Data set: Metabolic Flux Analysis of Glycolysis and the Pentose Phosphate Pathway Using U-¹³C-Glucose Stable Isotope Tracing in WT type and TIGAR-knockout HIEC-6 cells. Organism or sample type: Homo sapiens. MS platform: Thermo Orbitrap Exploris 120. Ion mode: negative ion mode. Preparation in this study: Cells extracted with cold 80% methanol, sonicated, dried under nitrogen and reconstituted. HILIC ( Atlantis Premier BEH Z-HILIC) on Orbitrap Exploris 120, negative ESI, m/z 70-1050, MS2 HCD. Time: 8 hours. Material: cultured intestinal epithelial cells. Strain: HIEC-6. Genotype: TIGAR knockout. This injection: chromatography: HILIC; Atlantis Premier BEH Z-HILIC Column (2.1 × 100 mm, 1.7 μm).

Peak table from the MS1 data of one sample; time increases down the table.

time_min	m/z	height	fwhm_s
0.51	167.020	1.9e5	1
0.51	149.010	1.9e5	1
0.51	187.007	1.0e6	1
0.51	213.150	4.6e5	4
0.51	159.056	2.2e5	1
0.51	169.123	2.1e5	3
0.52	172.040	3.8e5	1
0.52	285.207	2.2e5	4
0.52	269.139	5.5e5	3
0.52	835.533	3.5e5	6
0.52	907.534	1.7e5	5
0.52	107.050	1.7e5	1
0.53	810.529	1.8e5	6
0.53	526.258	1.7e6	5
0.53	626.346	1.0e6	4
0.53	909.550	2.8e5	4
0.53	509.344	2.7e5	3
0.53	270.207	2.6e5	2
0.53	289.166	2.4e5	2
0.53	225.150	2.4e5	6
0.53	583.360	2.4e5	4
0.53	881.519	2.0e5	4
0.53	662.365	2.0e5	4
0.53	832.514	1.9e5	5
0.53	857.518	1.8e5	4
0.53	203.002	1.7e5	1
0.53	883.534	1.6e6	5
0.53	226.018	2.8e5	1
0.53	507.329	2.3e5	4
0.53	201.150	2.2e5	2
0.53	273.134	2.1e5	2
0.53	129.056	2.0e5	2
0.53	640.293	2.0e5	3
0.53	538.351	1.7e5	4
0.53	638.277	1.7e5	3
0.54	885.550	1.6e6	5
0.54	329.233	1.2e6	2
0.54	297.134	8.9e5	2
0.54	628.362	8.5e5	4
0.54	480.273	8.4e5	5
